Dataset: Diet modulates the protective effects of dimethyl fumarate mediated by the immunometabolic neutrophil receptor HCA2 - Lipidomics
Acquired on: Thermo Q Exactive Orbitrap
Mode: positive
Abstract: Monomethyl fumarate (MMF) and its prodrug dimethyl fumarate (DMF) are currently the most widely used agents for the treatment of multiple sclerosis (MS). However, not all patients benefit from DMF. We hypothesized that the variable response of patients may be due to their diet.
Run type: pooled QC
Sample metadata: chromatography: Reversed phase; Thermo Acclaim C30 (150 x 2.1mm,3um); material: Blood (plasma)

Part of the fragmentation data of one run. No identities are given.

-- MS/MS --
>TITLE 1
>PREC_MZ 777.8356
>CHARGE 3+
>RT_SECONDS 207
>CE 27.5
Mass | Height
160.6558 | 3
175.0971 | 4
177.1122 | 10
254.0585 | 5
309.2794 | 100
310.2830 | 28
401.1222 | 5
484.3815 | 5
641.9697 | 5
1509.4503 | 6

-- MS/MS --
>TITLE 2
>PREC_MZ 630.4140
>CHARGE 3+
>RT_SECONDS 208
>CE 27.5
Mass | Height
133.0863 | 50
175.0967 | 6
177.1127 | 25
199.0968 | 5
221.1405 | 6
283.2628 | 16
292.1920 | 5
309.2795 | 100
310.2831 | 27
353.3535 | 6
584.9290 | 6
1001.8636 | 8
1505.0997 | 7
1851.6002 | 7

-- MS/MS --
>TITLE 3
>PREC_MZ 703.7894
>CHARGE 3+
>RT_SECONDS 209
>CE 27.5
Mass | Height
155.0703 | 3
175.0965 | 3
177.1128 | 15
221.1395 | 3
239.1492 | 3
283.1760 | 4
309.2796 | 100
310.2828 | 18
327.2019 | 4
371.2294 | 3
415.2550 | 3

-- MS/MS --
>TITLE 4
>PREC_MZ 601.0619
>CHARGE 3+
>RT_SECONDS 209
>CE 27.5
Mass | Height
133.0857 | 68
134.9487 | 13
160.2416 | 15
161.9455 | 17
177.1123 | 37
210.1864 | 18
283.2643 | 91
309.2817 | 100
310.2842 | 34
798.2001 | 24
1573.4301 | 31

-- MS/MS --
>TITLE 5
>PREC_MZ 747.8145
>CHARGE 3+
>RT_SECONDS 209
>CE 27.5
Mass | Height
175.0966 | 3
177.1126 | 16
221.1396 | 3
239.1503 | 2
283.1753 | 3
283.2644 | 18
284.2683 | 6
309.2796 | 100
310.2827 | 20
327.2017 | 3
371.2297 | 4
544.3384 | 3
1611.4441 | 2
1980.7063 | 3

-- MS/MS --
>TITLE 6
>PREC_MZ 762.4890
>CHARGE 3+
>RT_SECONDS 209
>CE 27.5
Mass | Height
177.1126 | 16
195.1237 | 4
239.1497 | 3
283.2647 | 10
309.2793 | 100
310.2809 | 17
327.2018 | 4
335.3988 | 3
381.6919 | 3
457.8430 | 5
514.7484 | 4
1732.8470 | 5

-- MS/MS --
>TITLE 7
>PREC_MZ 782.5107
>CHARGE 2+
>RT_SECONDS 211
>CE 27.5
Mass | Height
111.0445 | 7
131.0708 | 7
133.0864 | 82
137.0603 | 5
155.0708 | 8
177.1127 | 23
199.0970 | 7
239.1490 | 6
283.1761 | 5
287.1486 | 5
309.2795 | 100
327.2025 | 5
331.1768 | 5
375.2021 | 5

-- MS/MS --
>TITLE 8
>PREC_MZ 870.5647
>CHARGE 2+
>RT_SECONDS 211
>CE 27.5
Mass | Height
131.0708 | 3
133.0863 | 33
137.0602 | 2
155.0706 | 3
175.0971 | 2
177.1126 | 11
239.1494 | 2
283.1751 | 3
309.2796 | 100
310.2829 | 17
327.2026 | 2
331.1752 | 2
375.2010 | 2
419.2279 | 2

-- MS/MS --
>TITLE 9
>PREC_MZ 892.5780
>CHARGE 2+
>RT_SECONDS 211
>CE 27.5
Mass | Height
131.0708 | 3
133.0864 | 29
137.0604 | 2
155.0707 | 3
175.0978 | 2
177.1127 | 10
239.1497 | 2
283.1756 | 2
309.2796 | 100
310.2827 | 18
375.2025 | 3

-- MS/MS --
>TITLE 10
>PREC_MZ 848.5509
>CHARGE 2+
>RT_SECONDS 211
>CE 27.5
Mass | Height
133.0864 | 32
137.0598 | 2
155.0704 | 3
175.0964 | 3
177.1128 | 10
243.1234 | 2
283.1769 | 3
287.1498 | 3
309.2796 | 100
310.2832 | 3
331.1776 | 3
375.2044 | 2
419.2296 | 3
463.2536 | 2

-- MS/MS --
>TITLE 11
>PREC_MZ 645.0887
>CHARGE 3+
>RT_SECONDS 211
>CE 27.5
Mass | Height
133.0864 | 34
175.0966 | 3
177.1122 | 12
265.2545 | 4
309.2798 | 100
310.2831 | 10
327.2021 | 5
411.5880 | 4
482.3722 | 4
503.8872 | 4
555.9313 | 4
796.2836 | 4
950.3282 | 4
1705.2516 | 5

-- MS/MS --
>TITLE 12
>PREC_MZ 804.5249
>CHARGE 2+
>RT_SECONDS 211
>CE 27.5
Mass | Height
131.0707 | 5
133.0864 | 56
137.0602 | 4
155.0706 | 4
175.0969 | 4
177.1127 | 20
239.1492 | 5
243.1236 | 4
283.1758 | 5
287.1495 | 4
309.2795 | 100
310.2826 | 3
327.2021 | 4
331.1767 | 6

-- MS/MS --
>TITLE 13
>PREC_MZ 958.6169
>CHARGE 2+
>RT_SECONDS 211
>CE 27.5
Mass | Height
133.0864 | 27
137.0593 | 2
155.0706 | 2
175.0966 | 2
177.1127 | 9
221.1386 | 2
309.2795 | 100
310.2830 | 15

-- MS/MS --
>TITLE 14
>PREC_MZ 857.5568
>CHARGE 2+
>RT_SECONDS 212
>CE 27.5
Mass | Height
133.0865 | 26
177.1124 | 8
283.1774 | 3
283.2174 | 2
283.2640 | 100
284.2671 | 4
309.2811 | 5
311.2921 | 2
327.2039 | 2
352.4622 | 2
681.0238 | 3
1575.4971 | 3

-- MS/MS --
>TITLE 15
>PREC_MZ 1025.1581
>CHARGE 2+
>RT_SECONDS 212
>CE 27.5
Mass | Height
175.0963 | 3
177.1123 | 13
182.8837 | 3
239.1477 | 4
309.2796 | 100
310.2827 | 15
642.1389 | 4
971.8531 | 4
1130.6434 | 4
1155.2278 | 5
1162.9663 | 5
1315.4750 | 4
1712.3851 | 5
1894.2251 | 5

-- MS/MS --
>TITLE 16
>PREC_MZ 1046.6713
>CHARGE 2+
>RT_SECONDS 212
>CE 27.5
Mass | Height
177.1123 | 9
178.8977 | 6
181.9906 | 5
182.8562 | 5
190.0105 | 7
238.4846 | 6
240.2024 | 5
248.1731 | 6
309.2801 | 100
310.2853 | 12
538.1869 | 8

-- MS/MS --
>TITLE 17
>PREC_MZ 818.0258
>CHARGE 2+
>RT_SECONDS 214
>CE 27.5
Mass | Height
113.0595 | 3
131.0708 | 4
133.0863 | 47
137.0596 | 4
155.0704 | 5
177.1129 | 15
195.1229 | 3
239.1488 | 3
283.1762 | 3
309.2796 | 100
310.2825 | 5
331.1767 | 3
375.2025 | 3
419.2326 | 3

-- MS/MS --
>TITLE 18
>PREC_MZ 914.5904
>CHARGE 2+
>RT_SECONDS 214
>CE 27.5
Mass | Height
131.0700 | 2
133.0864 | 27
137.0602 | 2
155.0699 | 2
177.1126 | 9
283.1759 | 2
309.2796 | 100
310.2824 | 3
327.2028 | 2
375.2025 | 2

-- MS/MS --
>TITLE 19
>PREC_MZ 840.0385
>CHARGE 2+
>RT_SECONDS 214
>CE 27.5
Mass | Height
131.0700 | 3
133.0864 | 39
137.0598 | 3
155.0702 | 3
175.0962 | 2
177.1127 | 12
243.1236 | 2
283.1762 | 3
287.1500 | 2
309.2795 | 100
310.2834 | 5
331.1761 | 2
375.2031 | 2

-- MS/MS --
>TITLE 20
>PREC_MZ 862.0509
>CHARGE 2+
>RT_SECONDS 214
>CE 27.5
Mass | Height
131.0701 | 3
133.0863 | 31
137.0599 | 2
155.0702 | 3
177.1125 | 10
239.1497 | 3
283.1747 | 2
287.1490 | 2
309.2795 | 100
310.2842 | 4

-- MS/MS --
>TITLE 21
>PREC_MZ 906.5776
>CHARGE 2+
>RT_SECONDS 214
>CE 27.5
Mass | Height
131.0703 | 3
133.0863 | 28
137.0596 | 4
155.0698 | 2
177.1129 | 10
309.2794 | 100
310.2821 | 18
327.1991 | 2
401.2213 | 2
419.2317 | 3

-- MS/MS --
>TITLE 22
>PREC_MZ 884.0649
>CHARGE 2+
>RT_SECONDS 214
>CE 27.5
Mass | Height
131.0699 | 2
133.0864 | 32
137.0601 | 3
155.0704 | 3
177.1126 | 8
239.1498 | 2
243.1223 | 3
283.1761 | 3
309.2795 | 100
310.2836 | 4
375.2029 | 3
1324.0593 | 2

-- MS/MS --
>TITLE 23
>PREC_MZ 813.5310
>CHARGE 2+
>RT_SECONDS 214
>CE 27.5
Mass | Height
131.0703 | 2
133.0864 | 22
137.0594 | 3
175.0958 | 2
177.1119 | 10
283.2640 | 100
284.2674 | 3
309.2813 | 3
401.8583 | 2
728.4011 | 3
794.4200 | 3
931.6682 | 3
1513.4496 | 3

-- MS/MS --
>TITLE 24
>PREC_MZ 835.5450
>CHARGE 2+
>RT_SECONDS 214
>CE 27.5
Mass | Height
133.0863 | 25
137.0609 | 2
177.1124 | 10
184.0738 | 3
227.4532 | 3
248.1370 | 3
283.2639 | 100
284.2648 | 3
298.0791 | 4
309.2790 | 7
423.5666 | 3
494.4023 | 3

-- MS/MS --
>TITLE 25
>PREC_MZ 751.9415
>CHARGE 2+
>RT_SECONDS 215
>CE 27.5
Mass | Height
111.0444 | 9
113.0599 | 6
131.0708 | 7
133.0863 | 100
137.0601 | 8
155.0708 | 7
177.1126 | 24
195.1229 | 5
199.0970 | 5
239.1493 | 5
283.1765 | 4
287.1500 | 5
309.2795 | 68
327.2024 | 5

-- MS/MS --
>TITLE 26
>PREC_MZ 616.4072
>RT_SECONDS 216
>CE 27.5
Mass | Height
61.9068 | 6
87.0446 | 5
89.0601 | 19
91.9483 | 11
91.9542 | 11
122.8817 | 5
133.0866 | 7
176.8780 | 6
220.0909 | 5
263.8073 | 6
309.2807 | 16
464.8553 | 5
498.1532 | 6
557.1664 | 100

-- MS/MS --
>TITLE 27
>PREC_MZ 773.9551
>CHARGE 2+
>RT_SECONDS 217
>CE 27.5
Mass | Height
111.0439 | 4
113.0595 | 3
131.0700 | 4
133.0863 | 52
137.0597 | 3
155.0702 | 5
175.0966 | 3
177.1126 | 15
239.1490 | 3
243.1233 | 3
283.1765 | 4
287.1497 | 3
309.2795 | 100
331.1756 | 3

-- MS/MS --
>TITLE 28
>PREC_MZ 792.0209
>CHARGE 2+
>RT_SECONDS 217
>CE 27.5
Mass | Height
133.0863 | 24
177.1124 | 6
243.0021 | 3
257.6846 | 4
283.1777 | 3
283.2637 | 100
284.2671 | 17
309.2793 | 4
453.4201 | 4
557.2495 | 3
583.8668 | 4
595.1131 | 3
806.8499 | 4
1127.8938 | 4

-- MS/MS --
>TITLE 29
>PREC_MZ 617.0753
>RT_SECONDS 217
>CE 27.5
Mass | Height
62.0181 | 6
89.0598 | 8
91.9500 | 9
91.9553 | 3
98.0587 | 3
133.0865 | 3
243.9463 | 3
250.2323 | 4
309.2809 | 5
471.0783 | 3
544.1555 | 4
557.1674 | 8
558.0922 | 3
558.1678 | 100

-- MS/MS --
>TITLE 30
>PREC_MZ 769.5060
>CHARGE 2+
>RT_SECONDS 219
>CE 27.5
Mass | Height
133.0862 | 40
177.1130 | 8
180.6918 | 5
233.3504 | 5
283.2638 | 100
309.2781 | 10
1207.6106 | 6
1370.6981 | 6

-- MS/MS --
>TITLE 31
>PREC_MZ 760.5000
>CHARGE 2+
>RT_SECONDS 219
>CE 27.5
Mass | Height
111.0445 | 4
113.0599 | 3
131.0708 | 4
133.0863 | 45
137.0598 | 3
155.0706 | 5
175.0966 | 3
177.1125 | 12
239.1499 | 3
283.1756 | 3
287.1483 | 3
309.2794 | 100
310.2832 | 5
331.1767 | 3

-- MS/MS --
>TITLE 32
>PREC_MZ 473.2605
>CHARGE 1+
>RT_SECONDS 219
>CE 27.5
Mass | Height
91.9502 | 14
91.9555 | 9
126.0696 | 5
146.9824 | 50
327.2897 | 32
473.2657 | 100

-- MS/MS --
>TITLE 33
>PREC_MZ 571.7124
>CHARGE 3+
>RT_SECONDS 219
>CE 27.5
Mass | Height
146.9818 | 5
154.3973 | 3
163.7746 | 3
184.0736 | 8
219.4932 | 3
309.2785 | 6
366.3135 | 5
409.3881 | 6
454.8432 | 5
511.2837 | 14
512.2844 | 100
1065.0677 | 6
1292.5643 | 5

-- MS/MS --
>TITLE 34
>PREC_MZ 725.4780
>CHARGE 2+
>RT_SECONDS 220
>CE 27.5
Mass | Height
113.0601 | 12
121.9036 | 11
133.0863 | 41
169.7073 | 11
213.1576 | 11
247.1878 | 10
283.2642 | 100
300.1889 | 11
399.9441 | 11
425.2897 | 11
430.6635 | 12
659.1431 | 13
1238.4003 | 13

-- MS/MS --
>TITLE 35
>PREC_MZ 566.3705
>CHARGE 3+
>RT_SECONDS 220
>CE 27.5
Mass | Height
133.0857 | 8
146.9815 | 7
184.0738 | 100
246.5406 | 5
251.0105 | 6
309.2791 | 8
346.7454 | 7
507.2487 | 59
703.2550 | 8
723.6512 | 8
1163.2731 | 8

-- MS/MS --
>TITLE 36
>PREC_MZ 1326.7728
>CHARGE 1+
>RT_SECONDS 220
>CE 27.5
Mass | Height
91.9518 | 100
99.8942 | 36
104.1073 | 85
133.0862 | 97
309.2786 | 73
428.5276 | 44
813.2728 | 46
1243.4487 | 54

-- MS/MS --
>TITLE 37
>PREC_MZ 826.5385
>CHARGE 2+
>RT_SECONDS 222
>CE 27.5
Mass | Height
131.0703 | 2
133.0863 | 26
155.0702 | 3
177.1127 | 9
239.1500 | 2
243.1237 | 2
287.1503 | 2
309.2795 | 100
310.2834 | 4
331.1772 | 3
375.2027 | 2

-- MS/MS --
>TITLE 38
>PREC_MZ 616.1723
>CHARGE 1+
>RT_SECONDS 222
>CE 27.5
Mass | Height
61.9067 | 2
89.0601 | 1
91.9518 | 2
452.8389 | 1
464.5041 | 1
557.1655 | 28
586.1271 | 1
616.1788 | 100

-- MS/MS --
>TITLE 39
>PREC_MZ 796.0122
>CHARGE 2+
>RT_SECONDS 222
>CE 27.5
Mass | Height
131.0706 | 2
133.0864 | 29
155.0707 | 3
177.1129 | 9
195.1229 | 3
283.1760 | 2
309.2794 | 100
310.2838 | 2
327.2025 | 3
331.1768 | 4
678.1555 | 3
1338.9994 | 2

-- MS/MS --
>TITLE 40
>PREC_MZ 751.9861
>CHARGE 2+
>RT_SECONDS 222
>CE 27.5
Mass | Height
111.0445 | 4
113.0600 | 3
131.0709 | 4
133.0863 | 44
137.0603 | 2
155.0708 | 4
175.0970 | 2
177.1129 | 11
195.1230 | 3
243.1238 | 3
283.1759 | 3
287.1491 | 3
309.2795 | 100
331.1760 | 3

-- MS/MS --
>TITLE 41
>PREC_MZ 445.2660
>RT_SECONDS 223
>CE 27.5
Mass | Height
68.9495 | 16
91.0580 | 19
91.9534 | 51
101.0357 | 19
266.8497 | 24
267.9903 | 20
307.9297 | 22
359.0273 | 24
445.2722 | 100

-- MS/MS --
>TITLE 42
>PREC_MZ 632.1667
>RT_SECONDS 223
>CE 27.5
Mass | Height
90.1170 | 21
91.9482 | 77
91.9547 | 77
107.1419 | 22
111.8713 | 22
113.0113 | 22
127.1367 | 23
135.9158 | 23
263.8730 | 25
572.1509 | 41
604.1706 | 33
614.1645 | 44
632.1696 | 100

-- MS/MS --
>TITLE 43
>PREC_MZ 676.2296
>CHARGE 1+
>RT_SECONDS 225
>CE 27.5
Mass | Height
557.1655 | 10
616.1788 | 100
657.2054 | 2

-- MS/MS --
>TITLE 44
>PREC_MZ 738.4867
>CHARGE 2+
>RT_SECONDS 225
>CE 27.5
Mass | Height
111.0443 | 5
131.0704 | 4
133.0863 | 39
137.0605 | 3
155.0707 | 4
177.1128 | 10
199.0979 | 3
239.1503 | 3
243.1235 | 4
283.1771 | 3
287.1505 | 4
309.2795 | 100
310.2839 | 5
331.1767 | 3

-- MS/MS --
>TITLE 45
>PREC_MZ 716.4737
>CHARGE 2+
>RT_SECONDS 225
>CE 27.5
Mass | Height
99.0444 | 3
111.0446 | 3
131.0710 | 3
133.0863 | 44
137.0605 | 4
155.0707 | 5
177.1128 | 12
199.0972 | 4
243.1228 | 5
287.1489 | 3
309.2794 | 100
310.2827 | 6
331.1766 | 3
375.2012 | 4

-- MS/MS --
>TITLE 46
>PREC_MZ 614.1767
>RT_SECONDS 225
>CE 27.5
Mass | Height
91.9495 | 7
414.8300 | 3
487.2786 | 4
555.1702 | 25
614.1836 | 100

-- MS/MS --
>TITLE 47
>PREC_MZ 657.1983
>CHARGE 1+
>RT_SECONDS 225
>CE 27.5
Mass | Height
91.9535 | 3
557.1642 | 11
616.1789 | 100

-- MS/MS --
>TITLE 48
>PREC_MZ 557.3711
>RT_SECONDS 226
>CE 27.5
Mass | Height
91.9525 | 31
104.1074 | 100
105.1107 | 16
172.8448 | 10
184.0749 | 13
360.2750 | 12
399.3373 | 9

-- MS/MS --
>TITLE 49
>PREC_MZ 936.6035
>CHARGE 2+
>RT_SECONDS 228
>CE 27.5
Mass | Height
133.0862 | 32
177.1130 | 12
309.2800 | 100
310.2840 | 19
389.9331 | 12
539.0364 | 13
611.1921 | 12
706.6025 | 13
768.4698 | 13
868.9200 | 18
992.2130 | 13
1671.4938 | 14
1693.3430 | 15
1794.8118 | 15

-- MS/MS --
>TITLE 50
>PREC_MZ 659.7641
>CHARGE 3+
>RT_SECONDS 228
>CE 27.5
Mass | Height
150.8246 | 4
161.6914 | 4
166.6122 | 4
211.2627 | 5
309.2822 | 15
398.7514 | 6
537.3618 | 7
559.1733 | 8
605.0829 | 6
617.1898 | 12
618.1834 | 100
619.1891 | 14
1043.7416 | 7

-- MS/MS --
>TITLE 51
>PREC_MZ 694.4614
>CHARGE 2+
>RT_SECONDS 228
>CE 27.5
Mass | Height
114.6904 | 4
133.0865 | 35
177.1122 | 9
184.0740 | 7
195.1227 | 4
243.1232 | 5
287.1488 | 5
309.2796 | 100
311.2960 | 4
471.6167 | 5
525.2889 | 5
599.2094 | 5
927.8004 | 4
1286.2921 | 4

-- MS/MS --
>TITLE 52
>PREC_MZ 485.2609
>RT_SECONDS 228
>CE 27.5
Mass | Height
66.0229 | 30
91.9485 | 38
91.9538 | 70
121.8758 | 31
146.9821 | 48
155.0147 | 37
172.8810 | 32
377.7550 | 30
398.6767 | 35
485.2648 | 100

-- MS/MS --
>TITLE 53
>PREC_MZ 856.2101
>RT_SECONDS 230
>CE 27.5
Mass | Height
87.0442 | 27
89.0601 | 100
91.9506 | 35
133.0864 | 71
311.2943 | 49

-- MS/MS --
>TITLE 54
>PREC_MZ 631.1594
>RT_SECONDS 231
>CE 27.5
Mass | Height
86.0971 | 43
91.9531 | 94
117.8743 | 29
132.0687 | 28
146.9827 | 100
367.8024 | 29
487.2816 | 69
506.2520 | 32
521.8466 | 31
603.1741 | 51

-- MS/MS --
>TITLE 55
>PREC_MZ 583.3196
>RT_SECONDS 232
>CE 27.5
Mass | Height
57.0702 | 20
66.0726 | 17
91.9521 | 63
115.8621 | 21
155.0109 | 100
184.0735 | 40
246.8244 | 20
312.3608 | 24
341.3063 | 48
347.1623 | 24
390.3822 | 24
520.2172 | 27

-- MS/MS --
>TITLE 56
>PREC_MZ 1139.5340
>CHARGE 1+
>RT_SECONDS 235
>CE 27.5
Mass | Height
86.0967 | 10
91.9528 | 3
104.1074 | 3
146.9820 | 5
487.2823 | 6
488.2843 | 4
546.3579 | 4
547.3600 | 5
616.1787 | 100
657.2032 | 4
1139.5317 | 2

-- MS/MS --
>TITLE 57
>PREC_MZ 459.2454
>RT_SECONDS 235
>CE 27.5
Mass | Height
91.9528 | 81
91.9840 | 44
146.9824 | 73
409.1723 | 44
459.2511 | 100

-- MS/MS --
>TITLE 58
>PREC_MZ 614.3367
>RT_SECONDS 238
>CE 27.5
Mass | Height
91.9487 | 45
91.9547 | 26
104.1074 | 100
126.1266 | 12
162.1035 | 12
445.5354 | 13
487.2816 | 73
518.9095 | 14

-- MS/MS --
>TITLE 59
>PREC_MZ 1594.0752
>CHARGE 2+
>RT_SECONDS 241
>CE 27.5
Mass | Height
487.2811 | 61
488.2844 | 16
538.3896 | 4
546.3551 | 100
547.3582 | 32
1069.7211 | 10
1070.7250 | 9

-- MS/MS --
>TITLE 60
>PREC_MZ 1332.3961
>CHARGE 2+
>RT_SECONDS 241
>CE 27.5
Mass | Height
341.3061 | 2
487.2811 | 83
488.2844 | 23
538.3879 | 4
546.3551 | 100
547.3582 | 34
548.3608 | 3
1069.7207 | 7
1070.7253 | 6

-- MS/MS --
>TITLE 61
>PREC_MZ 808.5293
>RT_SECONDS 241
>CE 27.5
Mass | Height
89.0601 | 100
91.9508 | 68
104.1076 | 52
184.0740 | 64
192.2218 | 41
340.0922 | 43
361.0585 | 47

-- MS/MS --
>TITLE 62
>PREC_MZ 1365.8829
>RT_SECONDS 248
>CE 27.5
Mass | Height
104.1073 | 100
186.8411 | 10
263.7389 | 12
325.3969 | 13
487.2807 | 65
488.2830 | 16
546.3553 | 40
547.3640 | 14
716.3539 | 12

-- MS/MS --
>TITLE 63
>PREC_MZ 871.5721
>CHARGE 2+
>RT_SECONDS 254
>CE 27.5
Mass | Height
133.0860 | 92
140.0308 | 21
162.1183 | 30
162.5249 | 23
177.1117 | 26
184.0730 | 42
250.5623 | 29
309.2794 | 100
311.2926 | 37
333.9766 | 35
1585.2596 | 54

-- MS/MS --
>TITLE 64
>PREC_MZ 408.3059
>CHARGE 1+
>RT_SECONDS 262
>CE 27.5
Mass | Height
81.0187 | 100
91.9528 | 42
94.0269 | 29
108.0420 | 11
136.0746 | 14
164.1058 | 15
178.1216 | 18
180.1464 | 13
187.1859 | 11
250.1792 | 44
266.1742 | 19
277.9309 | 14

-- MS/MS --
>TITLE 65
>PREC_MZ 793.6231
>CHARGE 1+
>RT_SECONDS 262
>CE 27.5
Mass | Height
60.0121 | 29
81.0186 | 80
89.0601 | 98
91.9523 | 94
94.0268 | 39
127.1009 | 31
190.2374 | 31
221.1756 | 79
227.8963 | 34
250.1788 | 100
266.1748 | 37
300.0312 | 35
527.6141 | 35
673.1908 | 39

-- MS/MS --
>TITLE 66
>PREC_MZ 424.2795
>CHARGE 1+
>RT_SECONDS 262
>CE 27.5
Mass | Height
87.8818 | 29
91.9510 | 100
175.1280 | 30
184.9666 | 36

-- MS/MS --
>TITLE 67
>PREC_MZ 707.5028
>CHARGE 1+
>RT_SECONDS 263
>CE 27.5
Mass | Height
89.0604 | 19
91.9501 | 58
112.0242 | 14
132.1579 | 14
134.0162 | 15
216.7800 | 14
236.9601 | 18
272.3405 | 18
409.2589 | 23
585.7355 | 15
707.5059 | 100

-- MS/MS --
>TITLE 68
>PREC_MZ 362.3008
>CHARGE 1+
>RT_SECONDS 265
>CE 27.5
Mass | Height
92.9830 | 1
103.9912 | 1
362.3040 | 100

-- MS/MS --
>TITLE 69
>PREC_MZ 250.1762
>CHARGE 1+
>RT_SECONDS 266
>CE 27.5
Mass | Height
91.9504 | 1
250.1785 | 100

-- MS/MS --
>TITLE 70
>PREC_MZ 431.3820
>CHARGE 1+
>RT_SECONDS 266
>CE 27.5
Mass | Height
65.9328 | 57
91.9539 | 100
130.8609 | 68
282.9915 | 71
344.3383 | 72
345.9879 | 77

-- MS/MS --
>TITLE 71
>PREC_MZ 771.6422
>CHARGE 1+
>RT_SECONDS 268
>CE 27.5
Mass | Height
81.9680 | 41
89.0602 | 100
91.9515 | 57
133.0867 | 69
135.0784 | 41
145.9310 | 43
344.3691 | 38

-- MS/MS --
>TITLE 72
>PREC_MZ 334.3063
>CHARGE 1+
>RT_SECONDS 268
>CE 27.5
Mass | Height
65.8952 | 30
81.0704 | 39
91.9493 | 53
95.0860 | 52
317.2854 | 100

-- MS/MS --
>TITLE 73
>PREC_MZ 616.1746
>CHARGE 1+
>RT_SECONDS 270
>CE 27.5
Mass | Height
54.9480 | 8
71.9437 | 12
75.0765 | 10
91.9489 | 23
91.9545 | 21
123.8555 | 11
261.1861 | 12
485.5254 | 11
557.1653 | 40
616.1780 | 100

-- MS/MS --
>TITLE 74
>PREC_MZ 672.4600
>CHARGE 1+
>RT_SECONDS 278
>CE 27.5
Mass | Height
62.0606 | 12
81.0587 | 8
89.1254 | 7
91.9500 | 26
148.9099 | 9
219.1764 | 35
313.2743 | 39
672.4682 | 100

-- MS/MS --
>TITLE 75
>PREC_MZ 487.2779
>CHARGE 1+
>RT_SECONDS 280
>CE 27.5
Mass | Height
86.9374 | 25
91.9528 | 53
146.9825 | 54
162.9874 | 26
281.0516 | 25
341.3062 | 59
346.3360 | 37
487.2813 | 100

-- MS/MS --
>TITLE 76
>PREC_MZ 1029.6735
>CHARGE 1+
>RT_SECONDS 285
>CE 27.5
Mass | Height
73.0284 | 3
87.0444 | 4
89.0600 | 15
91.9497 | 7
91.9546 | 6
133.0863 | 7
184.0739 | 100
307.3591 | 3
309.2779 | 8
310.2834 | 4
441.0831 | 3
491.8138 | 4
495.8363 | 4
534.1158 | 5

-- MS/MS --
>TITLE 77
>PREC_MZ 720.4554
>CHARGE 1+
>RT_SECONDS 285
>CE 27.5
Mass | Height
87.8636 | 5
89.0601 | 7
91.9505 | 8
184.0733 | 21
195.1800 | 5
339.2914 | 13
396.9292 | 6
441.2370 | 23
459.2500 | 100
502.2926 | 16
543.9280 | 5
654.2081 | 5
660.9891 | 6
663.5953 | 6

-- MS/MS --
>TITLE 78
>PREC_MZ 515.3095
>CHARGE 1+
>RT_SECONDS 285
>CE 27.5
Mass | Height
91.9523 | 34
109.1022 | 10
146.9817 | 52
346.2956 | 13
369.3386 | 31
515.3109 | 100

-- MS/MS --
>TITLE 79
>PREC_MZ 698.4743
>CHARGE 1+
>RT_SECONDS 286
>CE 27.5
Mass | Height
62.0606 | 25
91.9498 | 23
119.1273 | 15
133.0870 | 14
203.2297 | 13
219.1757 | 56
308.2982 | 14
339.2894 | 100

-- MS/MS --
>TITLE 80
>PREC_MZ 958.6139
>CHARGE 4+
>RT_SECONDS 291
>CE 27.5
Mass | Height
300.6183 | 9
304.3814 | 10
307.2625 | 14
309.2800 | 100
310.2849 | 21
381.4241 | 10
469.0144 | 13
754.4762 | 14
1177.3068 | 16
1268.4534 | 14
2120.6455 | 14
2562.8923 | 15
2712.6025 | 14
3403.7803 | 17

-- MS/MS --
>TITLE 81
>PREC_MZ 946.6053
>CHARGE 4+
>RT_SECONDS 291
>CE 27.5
Mass | Height
307.2660 | 19
309.2797 | 100
310.2841 | 20
330.4956 | 18
390.3664 | 18
423.3066 | 19
427.5415 | 19
428.0834 | 20
480.3411 | 20
574.3867 | 25
592.3642 | 21
1288.0947 | 25

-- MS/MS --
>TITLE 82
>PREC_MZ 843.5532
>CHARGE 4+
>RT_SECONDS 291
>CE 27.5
Mass | Height
236.6692 | 17
259.4456 | 17
285.5375 | 16
309.2788 | 100
369.4477 | 21
387.2478 | 19
458.8409 | 17
471.3730 | 27
595.6628 | 20

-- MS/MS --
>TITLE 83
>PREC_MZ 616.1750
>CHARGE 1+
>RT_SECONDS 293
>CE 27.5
Mass | Height
91.9501 | 43
104.1077 | 23
195.8371 | 20
256.7863 | 19
513.8209 | 19
562.1589 | 21
581.8667 | 24
616.1779 | 100

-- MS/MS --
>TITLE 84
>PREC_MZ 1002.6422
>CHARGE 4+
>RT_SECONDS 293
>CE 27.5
Mass | Height
307.2640 | 32
309.2795 | 100
310.2833 | 31
310.8958 | 14
509.0593 | 19
528.4103 | 21
746.8409 | 20
2580.4097 | 24

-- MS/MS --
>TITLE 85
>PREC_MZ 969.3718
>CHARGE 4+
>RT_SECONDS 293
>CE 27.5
Mass | Height
307.2629 | 19
309.2802 | 100
310.2836 | 33
328.0412 | 17
625.4311 | 19
1582.3168 | 24
2641.3608 | 26

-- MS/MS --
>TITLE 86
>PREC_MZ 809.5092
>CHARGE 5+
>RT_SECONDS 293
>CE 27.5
Mass | Height
309.2808 | 100
310.2848 | 32
708.8277 | 27
850.2439 | 23
874.8200 | 25
1315.8558 | 30
1568.5155 | 26
1676.5699 | 28
1865.9866 | 27

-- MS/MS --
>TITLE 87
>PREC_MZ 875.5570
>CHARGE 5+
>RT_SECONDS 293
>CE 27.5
Mass | Height
306.9190 | 12
309.2790 | 100
310.2823 | 18
414.2421 | 15
689.8499 | 15
1090.4905 | 17
1338.9819 | 22

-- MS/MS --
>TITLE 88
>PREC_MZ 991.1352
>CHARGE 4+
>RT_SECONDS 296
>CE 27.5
Mass | Height
307.2633 | 16
309.2798 | 100
310.2823 | 26
425.7117 | 13
444.1370 | 14
525.8708 | 13
1101.1193 | 18
1590.9650 | 17
1940.0940 | 18
2447.6206 | 20
3633.7920 | 26
3793.3450 | 23

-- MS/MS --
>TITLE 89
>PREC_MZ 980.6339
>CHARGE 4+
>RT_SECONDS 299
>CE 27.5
Mass | Height
283.1756 | 8
307.2637 | 9
309.2793 | 100
310.2817 | 19
347.0992 | 8
371.2343 | 9
507.1877 | 9
509.0762 | 17
509.1467 | 11
527.7741 | 9
625.1426 | 11
718.9521 | 12
2342.4856 | 11

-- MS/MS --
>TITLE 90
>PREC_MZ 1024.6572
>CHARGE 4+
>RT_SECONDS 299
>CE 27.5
Mass | Height
309.2792 | 100
310.2812 | 32
559.7859 | 15
902.7756 | 16
2370.4897 | 17

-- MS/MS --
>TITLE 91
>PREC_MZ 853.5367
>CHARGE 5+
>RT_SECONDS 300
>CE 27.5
Mass | Height
309.2788 | 100
310.2803 | 11
310.5834 | 9
509.0831 | 13
628.9628 | 12
1037.6394 | 13
1595.0074 | 16
1820.1499 | 17
2021.8738 | 16
2415.7898 | 14
2926.3225 | 22
